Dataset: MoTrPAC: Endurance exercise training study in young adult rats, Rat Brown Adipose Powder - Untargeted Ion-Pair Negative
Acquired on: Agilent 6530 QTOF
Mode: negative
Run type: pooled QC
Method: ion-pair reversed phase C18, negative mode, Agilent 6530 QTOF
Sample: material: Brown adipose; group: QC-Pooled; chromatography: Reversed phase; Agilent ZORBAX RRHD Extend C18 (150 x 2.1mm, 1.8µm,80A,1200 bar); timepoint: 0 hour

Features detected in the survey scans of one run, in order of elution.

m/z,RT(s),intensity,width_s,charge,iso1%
236.971,272,3.2e3,18,-,-
580.986,272,1.9e3,10,-,-
368.922,272,1.9e3,15,-,-
531.921,272,1.9e3,13,-,-
480.984,273,3.0e3,16,-,-
435.966,273,2.7e3,14,-,-
516.954,273,2.3e3,13,-,-
340.995,273,1.9e3,7,-,-
347.946,274,4.1e3,17,-,-
474.968,274,3.2e3,60,-,-
556.971,274,2.8e3,16,-,-
410.940,274,2.4e3,16,-,-
576.939,274,2.0e3,41,-,-
463.012,274,2.0e3,22,-,-
400.979,274,1.9e3,42,-,-
529.924,275,3.7e3,17,-,-
498.984,275,2.3e3,16,-,-
416.978,275,1.7e3,16,-,-
374.992,276,3.8e3,18,-,-
398.982,276,3.2e3,17,-,-
456.995,276,2.5e3,33,-,-
611.924,276,1.9e3,16,-,-
232.869,276,1.8e3,15,-,-
159.941,278,2.0e3,38,-,-
446.052,278,1.8e3,11,-,-
552.976,278,1.8e3,11,-,-
141.017,279,5.4e3,61,-,-
586.041,279,2.0e3,9,-,-
322.061,280,7.5e3,9,-,-
404.064,280,5.7e3,10,-,-
340.034,280,4.1e3,9,-,-
504.038,280,3.2e3,10,-,-
360.163,280,3.1e3,6,-,-
124.008,280,2.9e3,7,-,-
451.113,280,2.9e3,4,-,-
173.962,280,2.7e3,9,-,-
419.030,280,2.6e3,10,-,-
394.945,280,2.5e3,6,-,-
173.102,280,2.4e3,6,-,-
585.009,280,2.3e3,7,-,-
498.019,280,2.2e3,12,-,-
328.077,280,2.0e3,8,-,-
480.048,280,2.0e3,10,-,-
470.975,280,1.9e3,11,-,-
685.084,280,1.8e3,5,-,-
540.006,280,1.8e3,10,-,-
334.920,280,1.8e3,9,-,-
562.049,280,1.7e3,13,-,-
331.092,280,1.7e3,7,-,-
351.133,281,7.4e3,6,1,22
337.026,281,6.7e3,8,1,29
246.075,281,6.4e3,7,-,-
442.083,281,6.2e3,7,1,35
427.118,281,5.5e3,6,-,-
500.001,281,4.7e3,6,-,-
445.091,281,4.1e3,7,1,30
527.093,281,2.8e3,7,-,-
436.149,281,2.7e3,5,-,-
524.086,281,2.4e3,5,-,-
532.175,281,2.3e3,6,-,-
337.926,281,2.2e3,10,-,-
424.033,281,2.1e3,7,-,-
485.031,281,2.0e3,7,-,-
478.052,281,1.9e3,5,-,-
609.098,281,1.8e3,7,-,-
582.008,281,1.7e3,9,-,-
509.121,282,3.9e3,7,-,-
422.037,282,3.7e3,11,-,-
372.991,282,2.6e3,8,-,-
580.024,282,2.4e3,12,-,-
501.025,282,2.0e3,9,1,51
280.013,282,2.0e3,8,-,-
503.006,282,2.0e3,8,-,-
486.067,282,1.9e3,14,-,-
454.996,282,1.9e3,10,-,-
103.921,282,1.9e3,9,-,-
614.179,282,1.9e3,5,-,-
537.003,282,1.8e3,11,-,-
379.975,282,1.7e3,9,-,-
634.978,283,2.3e3,11,-,-
117.929,283,1.9e3,42,-,-
591.125,283,1.8e3,6,-,-
323.065,283,1.8e3,10,-,-
199.851,283,1.8e3,24,-,-
433.136,283,1.8e3,7,-,-
429.950,288,3.5e3,48,-,-
531.920,288,1.9e3,52,-,-
516.956,290,2.1e3,40,-,-
383.114,294,3.3e3,10,-,-
492.944,294,2.1e3,42,-,-
434.952,294,1.9e3,42,-,-
645.090,295,4.2e3,12,-,-
368.924,295,2.0e3,19,-,-
447.922,296,5.0e3,47,-,-
412.932,296,2.0e3,31,-,-
975.207,297,5.4e3,9,1,38
603.040,297,2.7e3,12,-,-
585.072,297,1.7e3,13,-,-
569.103,298,8.5e3,12,1,21
627.017,298,3.1e3,11,-,-
